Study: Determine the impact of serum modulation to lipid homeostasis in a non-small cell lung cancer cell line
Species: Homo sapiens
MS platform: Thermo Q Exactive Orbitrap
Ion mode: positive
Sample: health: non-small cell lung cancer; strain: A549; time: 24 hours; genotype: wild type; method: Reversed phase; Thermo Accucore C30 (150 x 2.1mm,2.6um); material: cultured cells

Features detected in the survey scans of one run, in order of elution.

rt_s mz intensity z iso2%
1114 301.179 8.5e4 - -
1114 401.074 8.4e4 - -
1115 741.524 2.2e5 - -
1115 733.549 1.5e5 - -
1115 779.568 1.3e5 - -
1115 512.378 1.1e5 - -
1115 227.021 8.0e4 - -
1116 776.557 2.2e5 1 -
1116 869.653 1.4e5 - -
1116 318.191 9.4e4 - -
1117 865.639 2.1e5 1 -
1117 580.528 2.0e5 - -
1117 811.681 1.8e5 - -
1117 1073.305 1.3e5 - -
1117 851.249 1.2e5 - -
1117 743.529 2.5e5 - -
1117 751.577 2.3e5 - -
1117 424.362 1.0e5 - -
1117 557.408 9.1e4 - -
1118 776.231 2.0e5 - -
1118 578.522 1.5e5 - -
1118 762.503 1.3e5 - -
1118 748.526 1.1e5 - -
1118 538.162 1.0e5 - -
1118 219.195 8.8e4 - -
1118 283.120 8.5e4 - -
1118 588.315 8.3e4 - -
1118 752.580 1.8e5 - -
1118 772.524 1.8e5 - -
1118 707.577 1.7e5 - -
1118 791.525 1.4e5 - -
1118 864.637 1.4e5 - -
1118 508.188 1.1e5 - -
1118 549.416 8.1e4 - -
1119 791.342 2.7e5 1 -
1119 862.630 2.3e5 - -
1119 835.590 2.0e5 - -
1119 788.516 1.8e5 - -
1119 590.227 1.5e5 - -
1119 759.604 2.3e5 - -
1119 867.647 2.1e5 - -
1119 759.574 1.6e5 - -
1119 888.442 1.1e5 - -
1119 924.267 1.1e5 - -
1119 847.652 1.0e5 - -
1119 780.211 9.4e4 - -
1120 819.374 1.6e5 - -
1120 733.555 1.4e5 - -
1120 895.670 1.3e5 - -
1120 709.583 1.1e5 - -
1120 778.230 9.4e4 - -
1121 688.527 1.7e5 - -
1121 758.620 1.4e5 - -
1121 858.597 1.2e5 - -
1121 332.119 8.6e4 - -
1121 528.373 8.1e4 - -
1121 666.638 2.5e5 1 -
1121 759.624 2.2e5 - -
1121 893.663 1.7e5 - -
1121 891.657 1.6e5 - -
1121 1036.261 9.3e4 - -
1121 240.232 8.4e4 - -
1122 522.507 2.1e5 - -
1122 797.579 2.2e5 - -
1122 630.544 2.1e5 1 -
1122 714.542 1.0e5 - -
1122 972.248 9.3e4 - -
1123 735.597 2.7e5 1 -
1123 785.610 2.4e5 - -
1123 324.238 9.0e4 - -
1123 894.666 8.4e4 - -
1123 757.617 1.9e5 - -
1123 756.612 1.3e5 - -
1123 755.609 1.3e5 - -
1123 806.508 1.2e5 - -
1123 408.222 7.6e4 - -
1123 472.435 7.4e4 - -
1124 758.603 2.0e5 - -
1124 892.660 1.3e5 - -
1124 798.582 1.1e5 - -
1124 298.082 8.7e4 - -
1124 424.363 7.7e4 - -
1125 813.520 2.8e5 1 62
1125 793.568 1.8e5 - -
1125 540.534 1.2e5 - -
1125 870.476 1.0e5 - -
1125 269.069 8.3e4 - -
1125 334.186 8.0e4 - -
1125 763.416 7.9e4 - -
1125 712.608 1.9e5 - -
1125 287.079 8.7e4 - -
1125 800.591 7.2e4 - -
1126 851.629 7.5e4 - -
1126 519.138 7.1e4 - -
1127 369.428 1.0e5 - -
1127 1224.341 6.3e4 - -
1127 346.222 6.1e4 - -
1128 603.571 1.1e5 - -
1128 615.450 7.0e4 - -
1128 336.201 6.9e4 - -
1128 733.622 2.6e5 1 -
1128 686.439 1.1e5 - -
1129 540.503 1.6e5 - -
1129 820.620 1.2e5 - -
1129 541.291 9.4e4 - -
1129 788.517 6.8e4 - -
1129 696.685 8.1e4 - -
1129 332.320 7.8e4 - -
1129 364.233 6.5e4 - -
1130 1056.274 2.9e5 1 97
1130 559.517 2.1e5 1 -
1130 686.555 1.3e5 - -
1130 407.269 1.3e5 - -
1130 282.279 8.0e4 - -
1131 691.511 7.3e4 - -
1132 755.570 2.7e5 1 41
1132 1323.395 8.1e4 1 -
1132 774.541 7.1e4 - -
1133 818.605 2.3e5 1 -
1133 809.653 9.9e4 - -
1133 250.038 8.3e4 - -
1133 337.075 6.8e4 - -
1133 425.214 7.2e4 - -
1134 748.525 1.3e5 - -
1134 756.554 7.6e4 - -
1134 306.191 6.3e4 - -
1135 780.620 1.8e5 - -
1135 508.188 1.3e5 - -
1135 687.566 1.3e5 - -
1135 761.627 1.2e5 - -
1135 661.549 8.8e4 - -
1135 352.232 7.2e4 - -
1136 753.602 1.3e5 1 60
1136 542.391 7.8e4 - -
1136 465.428 7.0e4 - -
1136 378.212 6.5e4 - -
1136 360.150 6.4e4 - -
1136 924.269 6.4e4 - -
1136 572.307 6.3e4 - -
1136 411.093 6.1e4 - -
1136 798.539 2.4e5 1 -
1136 749.589 1.7e5 - -
1136 801.551 1.4e5 1 -
1136 539.391 8.2e4 - -
1136 505.103 7.6e4 - -
1136 398.150 7.4e4 - -
1136 533.540 7.1e4 - -
1136 332.119 6.3e4 - -
1137 788.647 2.1e5 - -
1137 791.656 1.6e5 - -
1137 765.212 1.4e5 - -
1137 597.332 1.1e5 - -
1137 763.632 9.7e4 - -
1137 694.328 9.4e4 - -
1137 862.630 8.4e4 - -
1137 425.310 8.2e4 - -
1137 430.087 8.1e4 - -
1137 516.293 7.9e4 - -
1137 804.489 6.5e4 - -
1137 843.647 2.0e5 - -
1137 383.399 1.7e5 - -
1137 821.646 1.4e5 - -
1137 741.196 1.3e5 - -
1137 743.193 1.2e5 - -
1137 268.978 9.3e4 - -
1137 350.217 8.0e4 - -
1137 822.598 7.9e4 - -
1137 588.316 7.8e4 - -
1138 799.590 2.2e5 - -
1138 725.163 2.1e5 1 45
1138 782.626 2.1e5 - -
1138 825.660 2.0e5 1 87
1138 842.645 1.8e5 - -
1138 415.036 1.8e5 - -
1138 820.642 1.6e5 - -
1138 401.075 1.2e5 - -
1138 742.196 1.1e5 - -
1138 416.373 1.0e5 - -
1138 539.402 9.2e4 - -
1138 814.282 8.0e4 - -
1138 851.249 7.9e4 - -
1138 450.233 7.8e4 - -
1138 981.276 7.8e4 - -
1138 1148.326 7.2e4 - -
1138 283.169 7.1e4 - -
1139 789.648 2.8e5 1 -
1139 722.587 2.5e5 1 -
1139 721.583 2.4e5 - -
1139 997.309 1.7e5 1 -
1139 996.308 1.6e5 - -
1139 740.558 1.4e5 1 -
1139 359.028 1.4e5 - -
1139 822.649 1.2e5 - -
1139 845.655 1.2e5 - -
1139 750.591 1.1e5 - -
1139 829.673 9.4e4 - -
1139 362.217 9.0e4 - -
1139 756.612 8.1e4 - -
1139 324.238 7.9e4 - -
1139 520.395 7.8e4 - -
